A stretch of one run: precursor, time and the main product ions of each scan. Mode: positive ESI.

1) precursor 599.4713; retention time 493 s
317.1728   100
318.1771   19
596.8929   8
596.4059   7
343.2203   6
597.4233   6
347.2149   5
345.1982   5
343.1807   5
543.3906   5
427.2924   4
193.1199   4
280.1811   4
444.9426   4

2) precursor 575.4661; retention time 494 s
317.1719   100
573.4134   42
318.1770   18
319.1878   13
320.1913   5
335.1833   5
505.3812   4
129.9920   4
135.9908   4
345.1913   3
573.3406   3
191.1353   3
337.1000   3
315.1470   3

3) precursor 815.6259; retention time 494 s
813.5667   100
226.9517   96
811.6232   74
812.5802   56
805.9590   46
443.3124   44
813.7559   40
376.1943   39
365.1391   38
518.4150   37
747.5551   37
679.4855   36
747.4783   36
812.6373   36

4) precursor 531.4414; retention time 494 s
275.1615   100
261.1490   36
276.1661   22
277.1753   12
278.2174   10
256.1960   9
529.8007   9
119.0873   7
148.1183   7
249.1442   7
252.8617   7
149.0126   7
215.9158   7
277.7135   7

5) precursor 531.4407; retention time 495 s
275.1628   100
276.1654   21
261.1429   15
277.1651   15
529.3828   11
254.1249   8
462.8112   8
291.1101   8
133.1096   7
226.9464   7
398.2659   7
259.1220   7
158.9633   7
371.3999   7

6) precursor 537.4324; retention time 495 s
535.3978   100
471.3902   32
129.9829   25
245.0804   25
293.1596   25
450.1843   25
211.0957   23
172.9787   23
161.0966   22
257.0465   22
435.3555   22
255.1658   21
265.9537   21
275.1676   21

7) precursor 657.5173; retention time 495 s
401.2302   100
399.2193   38
403.2394   34
317.1739   32
211.0913   30
655.4530   27
655.5610   26
402.2302   23
411.3521   23
404.2619   19
216.9103   18
377.2289   18
596.9597   17
515.4354   17

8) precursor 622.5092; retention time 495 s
619.4535   100
620.4561   79
335.1833   58
336.1826   47
345.1912   47
451.1426   47
245.1302   46
457.8876   44
619.4970   44
211.0982   43
162.9951   39
261.1469   39
396.3276   39
467.4688   38

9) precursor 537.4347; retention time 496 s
535.3949   100
452.7908   21
533.0317   19
291.2829   17
375.2340   17
430.1386   17
229.9909   17
314.9419   17
471.3540   16
401.2872   16
497.2790   16
279.1565   16
292.1723   16
109.1020   15

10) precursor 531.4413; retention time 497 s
528.4242   100
275.1632   75
529.4075   50
529.2966   47
272.2590   38
385.3490   38
162.0544   35
191.1048   34
196.1017   33
356.3110   33
251.1157   33
262.1534   33
129.0504   32
103.0566   31

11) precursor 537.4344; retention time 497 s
497.2760   100
535.3936   79
498.2770   76
535.3409   44
499.2690   38
285.1779   36
369.2103   33
107.0872   31
535.3243   29
381.0307   27
441.2103   26
298.3130   26
371.2082   25
221.0565   25

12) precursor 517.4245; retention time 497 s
233.1145   100
234.1183   18
235.1270   6
515.3565   4
261.1439   4
193.1225   3
211.0865   3
249.1566   3
193.0203   3
119.0265   3
123.9269   3
439.2309   3
175.0063   3
175.9071   3

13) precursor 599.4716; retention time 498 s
317.1733   100
318.1727   14
345.2011   11
597.4323   7
346.2057   5
319.1860   5
226.9522   4
315.1577   3
183.1056   3
176.1894   3
287.7945   3
236.9153   3
316.1555   3
100.9559   2

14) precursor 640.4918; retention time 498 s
209.0799   100
637.4561   54
638.4610   54
383.2219   43
637.9321   36
637.5111   36
638.5438   33
411.3657   32
361.1907   31
355.6547   30
159.9677   30
317.1790   30
359.2324   29
423.3527   28

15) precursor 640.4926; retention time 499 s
401.2343   100
637.4596   99
638.4780   90
638.5331   90
638.9320   79
638.4373   74
537.3984   73
115.1108   64
637.5404   63
209.0776   62
387.2554   52
411.3477   50
385.2368   48
536.3206   47

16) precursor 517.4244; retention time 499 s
233.1145   100
235.1339   32
234.1164   17
515.3583   11
115.0228   10
223.1299   9
236.1339   8
233.1584   8
123.8541   7
235.0461   7
111.0823   7
230.0818   6
133.0984   6
261.1436   6

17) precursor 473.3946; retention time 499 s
471.3512   100
225.8873   62
413.3235   53
375.6817   49
274.1890   47
351.1282   44
418.2013   43
121.9889   42
267.0154   42
147.0747   41
315.8749   41
416.7995   40
254.1632   38
290.9510   38

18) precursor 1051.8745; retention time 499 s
537.3959   100
538.3976   33
539.3970   20
497.2781   4
599.4169   4
265.9695   4
317.1678   4
535.3939   3
457.3198   3
543.3939   3
1048.7145   3
147.1157   3
540.3952   3
373.8724   3

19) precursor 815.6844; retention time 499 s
813.5695   100
813.5886   100
325.2132   66
473.3618   65
517.3721   64
813.0149   62
403.2383   60
506.3919   59
502.2794   58
457.3287   57
165.9407   56
812.6285   54
501.2847   50
197.1339   50

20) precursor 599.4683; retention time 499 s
317.1739   100
596.4507   55
318.1765   38
365.1276   26
343.2141   23
319.1902   22
343.1867   22
347.2228   20
345.2012   18
345.2661   15
158.9661   15
125.0646   15
261.1149   14
95.0857   14

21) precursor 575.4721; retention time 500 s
319.1883   100
320.1930   22
317.1714   21
573.4225   18
240.9545   9
505.3859   8
523.3712   8
216.2169   6
175.8044   6
234.1566   6
158.9785   6
263.1668   6
430.2796   6
515.3409   6

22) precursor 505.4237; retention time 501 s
179.0705   100
437.2415   100
153.0572   96
129.9875   90
503.3662   82
129.9082   78
462.4308   78
304.2223   73
245.1490   69
264.1700   69
460.3976   69
502.3951   69
261.1373   67
445.1902   67

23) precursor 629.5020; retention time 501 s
627.4647   100
214.1557   72
173.1532   63
627.4286   58
345.2013   54
626.4506   52
626.9445   45
429.2768   36
231.1995   35
346.2103   34
617.4319   32
347.2205   30
361.2327   29
369.2536   29

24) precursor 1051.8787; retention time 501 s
537.3954   100
538.3984   32
539.3967   16
538.4491   5
158.9650   4
226.9518   3
1047.7329   3
1048.7485   3
846.4420   3
538.8885   3
203.0548   3
535.4606   3
519.3030   3
533.3685   3

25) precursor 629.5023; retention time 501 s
627.4637   100
173.1542   91
231.1969   71
345.2052   66
115.1121   64
117.0913   51
185.1376   51
626.4410   48
311.2174   48
608.7385   44
347.2153   37
619.4293   37
348.2244   36
627.7421   35

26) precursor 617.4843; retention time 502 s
333.1696   100
615.4297   72
336.1740   40
331.1533   35
463.3417   33
601.4281   30
343.1952   27
242.9557   27
266.2488   26
615.9271   25
333.2211   25
359.1794   24
614.4387   23
603.7077   23

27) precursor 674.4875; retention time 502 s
640.4435   100
640.9476   80
641.4463   42
671.4979   29
671.4615   22
641.9513   19
537.3909   16
672.4841   12
391.2382   10
417.2242   9
365.1353   7
319.1786   7
317.1822   6
389.2337   6

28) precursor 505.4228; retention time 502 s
111.0843   100
47.0222   92
435.2682   82
315.1892   76
503.3490   76
196.9215   71
205.1541   69
300.8359   69
382.2117   69
301.2223   66
503.4471   63
180.1710   60
263.1397   60
184.8832   55

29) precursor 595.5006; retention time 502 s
593.4175   100
341.2202   81
343.2206   65
343.1842   62
313.1928   59
255.1516   54
244.1473   50
226.9539   49
342.2101   47
443.3499   47
317.1794   44
129.9935   43
212.0063   43
314.1977   43

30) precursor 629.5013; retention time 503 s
627.4684   100
173.1545   87
345.2010   59
115.1106   49
231.1975   43
429.2821   43
625.9186   42
233.1801   38
609.0852   37
347.2185   37
626.4465   36
626.9235   33
485.3558   33
214.1568   32

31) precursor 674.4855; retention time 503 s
640.9479   100
640.4449   97
641.4486   35
641.9480   16
674.4757   16
671.5050   15
417.2168   13
672.4990   11
317.1647   7
537.3969   7
389.2345   6
183.1058   6
419.2298   6
672.9667   5

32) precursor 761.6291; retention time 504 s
759.5339   100
758.5360   64
503.2954   38
489.3347   36
757.5328   36
321.1912   34
501.2824   33
377.2480   29
504.2955   26
715.4557   26
615.4275   22
735.5276   22
404.2530   21
462.1613   21

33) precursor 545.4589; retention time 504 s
261.1460   100
262.1493   22
291.2021   8
163.1121   6
185.1297   4
261.2524   4
91.0496   4
203.1485   4
543.4363   4
185.2379   4
314.2020   4
184.8862   3
222.9294   3
119.0862   3

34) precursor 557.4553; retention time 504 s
301.1792   100
277.1354   29
555.4185   27
303.1933   20
302.1906   18
305.1819   16
169.0600   15
144.9698   12
555.8185   12
239.1400   11
269.7651   11
303.1621   11
147.1206   11
226.9556   11

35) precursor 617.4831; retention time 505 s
333.1696   100
615.4232   71
223.0867   69
361.2325   52
177.0883   47
179.0680   44
363.2097   43
262.1830   39
154.0035   37
157.1012   36
226.9497   35
335.1779   35
615.4855   35
547.4629   35

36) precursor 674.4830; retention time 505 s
640.4450   100
640.9459   53
417.2213   30
641.4431   28
674.4763   27
672.4922   19
671.5030   18
391.2425   16
641.9534   12
472.3318   10
265.9630   9
226.9526   9
418.2291   9
655.4346   8

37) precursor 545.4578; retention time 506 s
261.1459   100
262.1495   34
121.1009   6
135.1179   6
145.1031   5
543.3383   5
233.1170   5
109.0990   5
543.3973   5
415.1728   5
290.1779   4
138.9659   4
93.0783   4
105.0853   4

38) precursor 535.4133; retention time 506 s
197.9758   100
533.4125   92
517.3786   86
345.2762   83
227.2101   79
239.2473   79
223.1548   76
318.7889   76
533.3693   76
284.1729   75
447.3409   75
163.1144   71
199.1519   71
261.1469   71

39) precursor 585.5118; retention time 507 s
317.1721   100
583.4344   53
331.1923   38
141.0408   34
232.9768   33
332.2226   32
181.9474   31
484.7975   30
175.1533   29
191.9550   29
517.3896   28
525.3323   28
541.4196   28
258.1470   28

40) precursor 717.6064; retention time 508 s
715.5249   100
715.4674   51
361.2391   50
649.4886   47
647.4687   37
497.3519   36
461.2906   36
462.2726   34
714.5242   34
435.2300   32
354.2117   29
475.3900   29
300.1355   29
670.4440   28

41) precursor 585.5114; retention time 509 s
317.1721   100
301.1832   43
583.4590   33
318.1718   27
582.4428   24
264.2953   20
365.1408   20
299.1855   19
283.3014   18
583.3891   18
570.4164   17
107.9687   17
193.1222   17
243.9449   17

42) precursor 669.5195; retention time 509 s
265.9517   100
158.9605   97
665.5472   95
666.4860   94
226.9505   78
667.4883   76
667.5411   75
640.4437   69
666.5347   62
401.9404   55
361.2286   47
667.6307   47
457.3373   45
361.2828   43

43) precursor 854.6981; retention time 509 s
851.6110   100
787.5745   47
226.9512   46
597.3181   43
537.4017   40
569.3816   40
851.9798   38
598.2564   37
851.0455   37
852.6129   36
718.5131   35
852.1075   35
197.9802   34
556.2949   33

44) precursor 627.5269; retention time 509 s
345.2014   100
624.4487   44
411.3532   33
217.0788   32
625.9359   28
471.3391   23
226.9968   22
561.4191   22
521.3111   20
232.1035   20
221.0523   20
620.9039   19
625.4227   19
109.0978   19

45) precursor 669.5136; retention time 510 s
417.2216   100
667.4835   67
667.5302   65
667.4760   59
361.2341   54
666.4662   54
226.9510   53
265.9620   43
329.2014   39
666.5400   39
415.3185   35
283.2618   33
415.2880   33
665.4482   33

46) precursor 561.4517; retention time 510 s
559.3819   100
303.1057   72
559.4158   72
202.1344   60
323.2000   58
495.2744   51
105.0749   49
219.1163   46
280.1606   46
305.1713   46
268.2574   44
201.0897   43
248.1872   40
558.4733   40

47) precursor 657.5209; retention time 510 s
401.2321   100
654.4994   49
403.2414   29
655.4868   29
402.2337   28
361.2397   26
400.2054   20
643.4576   19
654.4330   18
411.3677   17
653.4915   17
445.3179   17
158.9686   16
314.2186   16

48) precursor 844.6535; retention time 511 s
841.6146   100
842.5873   99
841.5831   77
501.3888   57
531.3615   49
842.6390   49
226.9483   45
386.1985   44
480.4117   43
265.9682   42
254.1625   41
531.4041   41
840.9354   39
386.2259   38

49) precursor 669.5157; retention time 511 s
226.9511   100
361.2358   82
667.4930   65
391.2498   61
417.2219   57
667.1156   53
387.3210   52
666.7629   52
415.2580   49
661.3925   48
665.4852   48
415.3220   48
666.4720   48
387.2492   47

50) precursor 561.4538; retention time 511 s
559.4051   100
261.1480   87
277.1381   72
559.5264   71
105.9533   59
539.7001   57
317.1583   54
249.1066   52
518.3779   51
235.1309   47
559.2021   47
514.2705   46
521.3658   46
207.0952   44

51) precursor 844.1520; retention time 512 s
842.5738   100
841.5867   88
840.6068   65
587.3543   53
469.9222   50
807.5690   49
840.5671   47
362.9176   45
812.3275   44
732.5037   40
840.6444   40
226.9546   39
842.2509   39
535.4814   37

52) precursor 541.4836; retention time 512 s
285.1709   100
158.9606   87
526.4135   87
286.1906   85
129.9850   81
261.1432   81
412.7849   81
423.6918   79
471.3666   77
226.9610   75
233.0407   75
179.0648   69
207.7883   69
373.2565   69

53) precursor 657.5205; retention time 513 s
401.2306   100
402.2309   25
375.2110   8
654.4951   6
655.4915   5
403.2381   5
399.2165   4
361.2396   4
653.5207   4
129.9850   3
372.2297   3
654.4387   3
184.8966   3
377.2303   3

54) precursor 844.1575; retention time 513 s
841.5889   100
226.9512   83
842.5884   78
401.9408   70
531.3986   56
776.5532   55
365.1344   52
362.9241   51
265.9547   44
777.5916   44
669.4720   43
779.5731   38
842.2888   36
842.6462   36

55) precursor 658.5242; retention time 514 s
401.2302   100
402.2328   23
656.4913   14
654.9370   14
317.1766   14
655.4760   9
655.9529   8
429.2831   8
403.2356   7
173.1544   7
377.2261   7
654.5060   7
214.1550   6
185.1309   6

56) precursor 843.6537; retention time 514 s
841.5984   100
226.9511   86
158.9581   71
840.5536   65
628.4639   65
365.1297   60
430.9123   57
840.8448   54
269.2747   50
540.4166   47
840.6567   47
778.6207   44
184.1861   44
400.8371   43

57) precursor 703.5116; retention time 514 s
669.4647   100
669.9659   93
701.4941   44
670.4682   36
703.5173   29
226.9510   27
362.9297   22
670.9645   18
417.2222   14
365.1363   9
700.4748   8
158.9630   8
700.5266   7
393.2194   7

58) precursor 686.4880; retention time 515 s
401.2296   100
429.2564   51
403.2411   49
402.2358   45
683.4854   26
158.9654   25
377.2289   23
343.2243   20
683.5533   20
375.2031   19
275.0847   17
404.2499   16
405.2530   16
684.4818   15

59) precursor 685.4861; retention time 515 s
401.2278   100
403.2426   56
429.2617   33
683.4901   26
404.2501   26
402.2300   25
682.5735   19
619.4272   15
683.5469   14
247.1358   14
681.5540   14
345.1957   12
671.4797   11
683.5663   11

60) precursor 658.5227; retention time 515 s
401.2275   100
173.1548   34
402.2285   27
656.4731   22
656.4904   22
655.4372   21
214.1559   20
656.4549   18
655.9461   18
185.1329   16
115.1174   16
399.2114   14
403.2517   12
654.9502   12

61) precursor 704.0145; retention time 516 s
669.4648   100
669.9667   61
670.4676   45
701.4968   23
226.9510   17
702.5054   12
670.9670   12
362.9251   10
417.2173   8
700.4750   7
668.4423   6
418.2341   6
668.9675   5
347.2178   5

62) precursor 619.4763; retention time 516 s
616.4541   100
617.4492   95
209.0746   56
361.2403   53
247.1358   49
284.2830   47
617.7567   47
81.9511   46
435.3796   46
309.2716   45
213.0190   42
347.2108   41
409.2654   41
217.1531   40

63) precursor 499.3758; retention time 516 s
497.4151   100
226.9517   31
499.3706   28
129.9963   17
429.8909   17
164.1749   16
476.7315   15
215.1067   15
158.9655   13
252.1155   13
361.1468   12
493.5103   12
497.2591   12
219.0502   12

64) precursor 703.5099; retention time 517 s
669.4666   100
669.9669   78
670.4695   55
701.4897   39
670.9709   19
430.9088   11
703.5068   11
226.9513   11
671.4669   10
430.9160   8
362.9258   8
365.1465   7
700.5323   7
417.2266   6

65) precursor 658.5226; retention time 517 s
401.2298   100
402.2280   28
214.1584   19
655.4500   17
654.9366   16
487.3238   15
173.1543   15
375.2096   14
403.2388   13
375.2531   13
387.2805   12
365.1364   11
377.2305   11
405.2285   11

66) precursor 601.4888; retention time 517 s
317.1711   100
318.1756   29
226.9503   14
347.2258   8
344.2309   7
158.9668   7
161.1519   6
569.3631   6
219.0608   6
365.1326   6
271.0070   6
319.1870   6
302.8844   5
343.2318   5

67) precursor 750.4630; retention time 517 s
709.3799   100
711.3812   42
710.3818   35
748.5096   32
685.4370   18
712.3771   16
695.3503   15
669.4687   13
693.3448   12
694.3588   10
686.4496   10
747.5434   9
409.2254   9
677.3291   9

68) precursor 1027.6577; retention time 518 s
365.1353   100
366.1385   29
226.9525   15
685.4398   13
362.2401   9
686.4420   6
367.1475   6
129.9902   5
158.9602   5
430.9147   5
362.9330   5
265.9582   3
379.2430   3
418.2249   3

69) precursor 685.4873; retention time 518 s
401.2285   100
683.4911   49
402.2309   48
403.2447   36
429.2609   30
361.2349   26
249.1225   23
350.2123   22
683.5798   21
391.2480   19
226.9544   18
405.2656   17
153.0967   17
522.1532   16

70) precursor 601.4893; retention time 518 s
317.1719   100
318.1754   37
599.4247   19
319.1852   13
599.4823   11
164.1780   11
315.1368   10
183.8683   10
307.1731   10
458.7950   10
128.9536   9
147.1182   9
273.1858   9
303.1656   9

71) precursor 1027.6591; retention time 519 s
365.1367   100
366.1406   28
685.4374   13
686.4484   6
226.9526   6
367.1395   6
265.9584   5
362.2431   4
218.0837   4
689.4677   4
243.1037   3
1025.7170   3
710.9557   3
242.0565   2

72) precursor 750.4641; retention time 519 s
709.3844   100
711.3840   85
710.3865   67
695.3498   32
685.4397   30
748.5209   29
712.3865   24
693.3551   15
747.5421   14
669.9562   12
487.1862   12
147.1171   11
489.1898   10
694.3406   10

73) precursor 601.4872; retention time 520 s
317.1731   100
318.1763   21
158.9614   11
319.1819   9
599.4339   7
345.2010   5
125.0581   4
158.9859   4
170.8668   4
253.0293   4
302.3659   4
598.6324   4
317.8002   4
399.7237   3

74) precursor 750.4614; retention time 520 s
709.3812   100
711.3817   94
710.3853   62
712.3853   35
693.3497   22
685.4321   21
713.3910   17
748.5267   14
331.1470   14
695.3522   13
387.2097   13
694.3504   12
333.0670   11
724.8413   11

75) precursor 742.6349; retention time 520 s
262.2534   100
250.2521   39
485.2862   32
280.2657   31
263.2605   21
487.2961   19
603.9034   16
265.9591   16
532.5505   16
401.2320   15
282.2823   15
740.5320   15
471.3393   14
300.2853   14

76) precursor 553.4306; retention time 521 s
313.1809   100
314.1848   25
264.2010   12
142.9379   10
551.4646   9
263.1952   9
313.2172   8
315.1703   8
483.3582   7
551.3868   7
550.6218   7
551.4271   6
127.0610   6
220.9023   6

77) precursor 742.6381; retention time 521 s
262.2538   100
263.2534   27
740.5713   19
280.2635   18
489.3240   17
227.9565   17
90.9791   16
197.9689   16
485.2940   16
250.2474   15
333.2039   15
226.9522   15
486.2780   14
685.4249   14

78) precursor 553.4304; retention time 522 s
313.1813   100
314.1880   24
263.1967   14
551.4601   12
142.9382   11
550.4382   8
315.1619   7
550.6254   7
384.2196   6
119.0979   5
155.1130   5
299.1477   5
349.9060   5
203.0628   5

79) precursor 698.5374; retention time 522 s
226.9530   100
669.4679   45
696.5447   39
631.4351   35
631.4655   35
158.9660   31
413.2778   31
694.6269   27
695.5061   26
545.2252   26
355.2417   25
430.9131   23
688.8320   23
696.4979   23

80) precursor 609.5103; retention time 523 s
607.4482   100
184.8910   36
299.1614   32
267.1706   32
166.1145   31
245.2324   30
197.0858   29
607.9354   29
265.9650   28
193.0476   28
590.0550   27
590.3255   27
225.1072   26
193.8192   26

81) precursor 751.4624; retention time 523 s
709.3763   100
710.3793   58
711.3764   50
712.3755   23
693.3500   21
653.3135   16
695.3340   13
748.5065   11
147.1160   11
333.0730   11
713.3699   10
331.1447   10
715.5300   9
694.3516   9

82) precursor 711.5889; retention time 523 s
164.9181   100
643.4305   80
429.2660   72
401.2272   60
431.2765   60
687.4600   56
709.5382   56
708.9768   53
371.2366   50
232.9070   46
439.1918   46
233.0752   43
430.2707   42
686.1415   41

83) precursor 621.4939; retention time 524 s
619.4543   100
211.0932   44
226.9460   42
362.2462   33
434.3448   30
97.1010   23
329.2016   21
123.1135   20
164.9146   20
158.9664   20
151.1538   19
285.0682   19
309.2053   19
547.4293   19

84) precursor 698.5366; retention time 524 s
226.9505   100
158.9615   63
417.2313   45
696.4720   40
362.9190   30
696.5148   29
695.5297   28
265.9609   26
311.2928   26
430.9125   25
56.9140   24
696.9580   24
632.4833   23
677.5432   22

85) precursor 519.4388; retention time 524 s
263.1622   100
517.3875   15
264.1634   13
109.0667   12
287.1907   12
107.0824   12
207.1325   11
448.0765   10
279.2295   10
385.1755   10
95.0835   10
118.0758   9
474.3553   9
298.9072   9

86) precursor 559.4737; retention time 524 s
275.1620   100
261.1466   42
276.1684   32
303.2024   24
321.1656   17
301.1771   17
143.0912   16
273.1850   16
276.2006   16
304.2009   16
262.1513   15
119.0220   14
403.1455   14
253.2631   14

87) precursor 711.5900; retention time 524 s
643.4298   100
233.0757   46
644.4348   43
234.0735   38
429.2678   27
708.5640   26
707.5486   25
164.9180   23
361.2301   23
429.2794   22
645.4437   20
709.5432   20
430.2688   18
267.1546   17

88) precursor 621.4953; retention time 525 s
619.4557   100
211.0949   82
307.1463   40
618.4689   33
201.1354   32
433.3406   32
123.1160   32
406.6757   31
619.5933   30
363.2167   29
277.1914   29
299.2655   28
167.0775   28
384.0571   27

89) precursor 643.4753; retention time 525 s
233.0764   100
385.2367   26
234.0819   22
641.4780   20
164.9186   19
361.2339   19
333.1655   15
359.2298   13
331.1830   12
640.4637   11
158.9746   10
386.2333   10
335.2028   9
251.0532   9

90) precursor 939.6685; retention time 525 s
683.3663   100
685.3789   79
659.3579   69
317.1728   69
764.5638   61
405.1389   54
158.9595   47
935.6894   44
347.1018   40
937.6870   40
521.3093   37
226.9522   37
265.9617   33
615.4354   33

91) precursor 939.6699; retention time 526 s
683.3553   100
684.3646   81
659.3633   73
521.3041   62
777.5491   46
347.0926   41
937.7033   40
405.1418   36
265.9619   36
226.9555   35
629.3950   31
243.0845   30
335.1912   28
101.0399   27

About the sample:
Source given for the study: LapTop
MS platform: maXis
Study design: 47 runs from 96-well plate positions, measured on a maXis instrument.
Title: LapTop v2
Repository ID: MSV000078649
